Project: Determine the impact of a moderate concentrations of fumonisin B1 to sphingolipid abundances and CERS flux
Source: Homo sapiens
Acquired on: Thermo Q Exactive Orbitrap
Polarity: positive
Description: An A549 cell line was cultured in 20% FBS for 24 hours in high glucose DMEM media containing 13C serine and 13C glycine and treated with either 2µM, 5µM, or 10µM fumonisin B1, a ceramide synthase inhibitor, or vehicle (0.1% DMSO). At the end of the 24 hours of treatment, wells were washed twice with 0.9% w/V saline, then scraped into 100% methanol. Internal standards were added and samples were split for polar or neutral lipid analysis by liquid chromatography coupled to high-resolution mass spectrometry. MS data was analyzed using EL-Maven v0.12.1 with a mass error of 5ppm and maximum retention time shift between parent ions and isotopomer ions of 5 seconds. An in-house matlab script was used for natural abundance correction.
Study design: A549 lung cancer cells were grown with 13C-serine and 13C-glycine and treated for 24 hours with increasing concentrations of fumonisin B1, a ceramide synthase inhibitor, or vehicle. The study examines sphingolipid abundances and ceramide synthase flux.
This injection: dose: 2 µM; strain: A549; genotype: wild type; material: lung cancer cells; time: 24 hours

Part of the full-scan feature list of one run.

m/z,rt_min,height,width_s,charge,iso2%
835.589,11.22,3.9e5,4,-,-
835.621,11.23,1.8e6,5,1,-
741.531,11.23,1.3e6,4,-,-
636.496,11.23,1.2e6,4,1,-
321.173,11.23,3.2e5,20,-,-
1441.076,11.23,2.9e5,5,-,-
750.506,11.23,2.9e5,5,-,-
1459.122,11.24,1.6e6,4,1,71
776.580,11.24,1.5e6,5,1,-
685.565,11.24,1.3e6,5,1,47
1616.144,11.24,6.1e5,6,1,-
919.610,11.24,5.7e5,5,-,-
818.594,11.24,4.7e5,5,-,-
689.531,11.24,4.5e5,6,-,-
1495.126,11.24,4.2e5,5,-,-
901.580,11.24,3.7e5,11,-,-
429.372,11.24,3.7e5,6,-,-
668.489,11.24,2.1e5,4,-,-
1433.105,11.25,1.6e6,4,-,-
1435.112,11.25,1.2e6,4,1,-
714.506,11.25,9.0e5,5,-,-
764.543,11.25,7.1e5,5,-,-
1447.122,11.25,6.0e5,2,1,60
1520.137,11.25,5.8e5,4,1,-
1510.136,11.25,3.4e5,4,-,-
876.552,11.25,2.8e5,4,-,-
579.535,11.26,1.5e6,7,1,-
641.550,11.26,9.3e5,5,-,-
913.581,11.26,9.3e5,4,-,-
1465.095,11.26,4.2e5,3,-,-
1487.137,11.26,3.0e5,4,-,-
1463.089,11.27,1.6e6,6,-,-
1424.069,11.27,1.0e6,5,1,-
1560.101,11.27,9.0e5,6,1,-
1510.087,11.27,7.2e5,4,1,-
682.562,11.27,6.1e5,5,1,-
695.630,11.28,8.1e5,6,-,-
613.556,11.28,5.2e5,4,-,-
873.585,11.28,4.4e5,5,-,-
520.509,11.28,4.1e5,4,-,-
700.573,11.29,8.2e5,6,1,71
962.544,11.29,7.0e5,5,-,-
1434.052,11.29,5.3e5,3,-,-
1618.098,11.29,5.3e5,4,1,-
1570.156,11.29,4.9e5,4,-,-
1593.096,11.29,4.4e5,5,-,-
725.323,11.29,3.3e5,4,-,-
1547.100,11.29,3.0e5,4,-,-
1450.086,11.29,2.0e6,4,1,34
744.494,11.29,1.6e6,4,1,-
1462.086,11.29,1.6e6,7,-,-
1568.150,11.29,6.5e5,4,-,-
1755.156,11.29,4.6e5,2,-,-
1795.179,11.29,4.5e5,3,1,105
818.510,11.29,3.9e5,4,-,-
1571.111,11.30,1.7e6,4,1,78
1536.101,11.30,9.7e5,4,1,-
1474.087,11.30,7.5e5,6,1,-
805.571,11.30,6.2e5,8,-,-
551.503,11.30,5.6e5,14,-,-
1669.129,11.30,5.5e5,4,1,-
802.369,11.30,5.4e5,5,-,-
762.543,11.30,5.0e5,8,-,-
677.433,11.30,4.7e5,4,-,-
1444.039,11.30,4.1e5,5,1,-
1617.094,11.30,3.1e5,4,-,-
1771.180,11.31,7.4e5,4,1,49
1778.147,11.31,4.5e5,3,-,-
1627.079,11.31,3.3e5,4,-,-
764.591,11.31,2.9e5,5,-,-
750.543,11.31,2.5e5,6,-,-
597.488,11.32,1.2e6,6,1,-
764.293,11.32,7.4e5,3,-,-
998.289,11.32,6.9e5,4,-,-
664.491,11.32,5.9e5,4,-,-
1498.090,11.32,5.5e5,11,-,-
1000.288,11.32,4.9e5,5,1,-
720.496,11.32,4.7e5,8,-,-
679.565,11.32,2.9e5,4,-,-
1679.130,11.33,9.5e5,4,1,-
1704.126,11.33,6.8e5,5,1,-
681.577,11.33,6.3e5,5,1,-
1646.131,11.33,5.1e5,7,-,-
341.304,11.33,3.5e5,8,-,-
760.488,11.33,3.3e5,3,-,-
1210.814,11.33,2.7e5,3,-,-
1456.889,11.34,1.1e6,6,1,73
523.472,11.34,5.5e5,7,-,-
676.528,11.34,4.9e5,5,-,-
715.510,11.34,4.5e5,11,-,-
1634.132,11.34,4.4e5,7,-,-
1655.132,11.35,7.4e5,5,1,88
721.459,11.35,6.8e5,3,1,-
1531.069,11.35,6.6e5,4,1,-
1497.094,11.35,6.6e5,5,-,-
1580.115,11.35,5.9e5,6,-,-
683.630,11.35,3.0e5,3,-,-
1581.114,11.36,1.1e6,5,1,-
779.538,11.36,7.0e5,4,-,-
569.300,11.36,5.3e5,12,-,-
